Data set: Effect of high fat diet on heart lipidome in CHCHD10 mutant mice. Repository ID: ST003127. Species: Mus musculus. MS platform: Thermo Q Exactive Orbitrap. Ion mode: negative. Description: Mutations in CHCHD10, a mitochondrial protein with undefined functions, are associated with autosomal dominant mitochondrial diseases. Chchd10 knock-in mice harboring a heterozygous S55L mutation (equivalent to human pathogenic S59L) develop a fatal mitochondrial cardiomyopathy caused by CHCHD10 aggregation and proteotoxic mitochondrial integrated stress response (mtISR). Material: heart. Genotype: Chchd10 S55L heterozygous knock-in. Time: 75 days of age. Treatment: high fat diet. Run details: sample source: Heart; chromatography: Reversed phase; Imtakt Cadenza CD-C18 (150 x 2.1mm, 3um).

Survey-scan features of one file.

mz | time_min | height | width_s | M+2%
502.941 | 1.96 | 1.4e5 | 5 | -
214.033 | 1.96 | 1.3e5 | 10 | -
365.991 | 1.96 | 1.3e5 | 5 | -
507.004 | 1.96 | 1.3e5 | 6 | -
494.037 | 1.96 | 1.3e5 | 8 | -
314.098 | 1.96 | 1.3e5 | 3 | -
398.986 | 1.96 | 1.3e5 | 6 | -
349.999 | 1.96 | 1.3e5 | 7 | -
491.030 | 1.96 | 1.2e5 | 6 | -
353.027 | 1.96 | 1.2e5 | 8 | -
205.992 | 1.96 | 1.2e5 | 6 | -
607.953 | 1.96 | 1.1e5 | 5 | -
376.021 | 1.96 | 1.1e5 | 6 | -
475.958 | 1.96 | 1.1e5 | 5 | -
531.065 | 1.96 | 1.1e5 | 7 | -
420.905 | 1.96 | 1.1e5 | 3 | -
577.014 | 1.96 | 1.1e5 | 9 | -
327.970 | 1.96 | 1.1e5 | 6 | -
436.950 | 1.96 | 1.0e5 | 5 | -
335.018 | 1.96 | 9.9e4 | 5 | -
297.985 | 1.96 | 9.6e4 | 7 | -
204.005 | 1.96 | 9.4e4 | 6 | -
591.979 | 1.96 | 9.2e4 | 5 | -
316.983 | 1.96 | 8.8e4 | 7 | -
230.007 | 1.96 | 8.1e4 | 12 | -
531.993 | 1.96 | 8.1e4 | 7 | -
568.982 | 1.96 | 8.0e4 | 6 | -
273.146 | 1.96 | 4.2e4 | 10 | -
258.075 | 1.98 | 5.2e5 | 8 | -
491.934 | 1.98 | 5.0e5 | 6 | -
346.973 | 1.98 | 4.9e5 | 7 | -
466.124 | 1.98 | 4.8e5 | 7 | -
347.113 | 1.98 | 4.8e5 | 7 | -
217.030 | 1.98 | 4.4e5 | 8 | -
456.002 | 1.98 | 4.2e5 | 6 | -
360.911 | 1.98 | 4.2e5 | 6 | -
521.034 | 1.98 | 4.1e5 | 5 | -
523.882 | 1.98 | 4.1e5 | 6 | 75
513.962 | 1.98 | 3.6e5 | 6 | -
438.927 | 1.98 | 3.6e5 | 7 | -
598.943 | 1.98 | 3.5e5 | 6 | -
358.093 | 1.98 | 3.4e5 | 8 | -
354.966 | 1.98 | 3.4e5 | 7 | -
350.992 | 1.98 | 3.3e5 | 6 | -
315.025 | 1.98 | 3.2e5 | 7 | -
493.968 | 1.98 | 3.2e5 | 6 | -
361.021 | 1.98 | 3.0e5 | 7 | -
493.931 | 1.98 | 2.9e5 | 5 | -
560.986 | 1.98 | 2.9e5 | 6 | -
341.006 | 1.98 | 2.8e5 | 7 | -
366.965 | 1.98 | 2.8e5 | 6 | -
543.062 | 1.98 | 2.8e5 | 5 | -
543.015 | 1.98 | 2.8e5 | 6 | -
517.937 | 1.98 | 2.7e5 | 6 | -
325.032 | 1.98 | 2.7e5 | 6 | -
743.943 | 1.98 | 2.6e5 | 3 | -
759.917 | 1.98 | 2.6e5 | 5 | -
672.876 | 1.98 | 2.5e5 | 5 | -
501.963 | 1.98 | 2.5e5 | 5 | -
576.961 | 1.98 | 2.5e5 | 5 | -
476.007 | 1.98 | 2.5e5 | 5 | -
362.908 | 1.98 | 2.5e5 | 6 | -
333.977 | 1.98 | 2.4e5 | 8 | -
510.011 | 1.98 | 2.4e5 | 8 | -
338.992 | 1.98 | 2.3e5 | 5 | -
451.946 | 1.98 | 2.3e5 | 6 | -
634.042 | 1.98 | 2.2e5 | 6 | -
497.988 | 1.98 | 2.2e5 | 5 | -
435.971 | 1.98 | 2.2e5 | 6 | -
654.906 | 1.98 | 2.1e5 | 6 | -
279.028 | 1.98 | 2.1e5 | 9 | -
603.002 | 1.98 | 2.1e5 | 6 | -
422.953 | 1.98 | 2.1e5 | 7 | -
670.880 | 1.98 | 2.1e5 | 3 | -
630.121 | 1.98 | 2.1e5 | 5 | -
529.936 | 1.98 | 2.0e5 | 6 | -
411.993 | 1.98 | 2.0e5 | 5 | -
260.072 | 1.98 | 2.0e5 | 6 | -
656.023 | 1.98 | 2.0e5 | 7 | -
328.963 | 1.98 | 2.0e5 | 7 | -
471.987 | 1.98 | 1.9e5 | 5 | -
515.959 | 1.98 | 1.9e5 | 6 | -
533.912 | 1.98 | 1.9e5 | 5 | -
295.001 | 1.98 | 1.9e5 | 8 | -
460.956 | 1.98 | 1.8e5 | 6 | -
410.128 | 1.98 | 1.8e5 | 5 | -
583.838 | 1.98 | 1.8e5 | 6 | -
721.960 | 1.98 | 1.8e5 | 5 | -
480.870 | 1.98 | 1.8e5 | 6 | -
699.979 | 1.98 | 1.7e5 | 3 | -
337.053 | 1.98 | 1.7e5 | 8 | -
454.902 | 1.98 | 1.7e5 | 7 | -
370.940 | 1.98 | 1.7e5 | 6 | -
285.113 | 1.98 | 1.6e5 | 7 | -
453.074 | 1.98 | 1.6e5 | 7 | -
491.981 | 1.98 | 1.6e5 | 6 | -
569.908 | 1.98 | 1.6e5 | 5 | -
539.005 | 1.98 | 1.6e5 | 5 | -
444.872 | 1.98 | 1.5e5 | 6 | -
671.997 | 1.98 | 1.5e5 | 7 | -
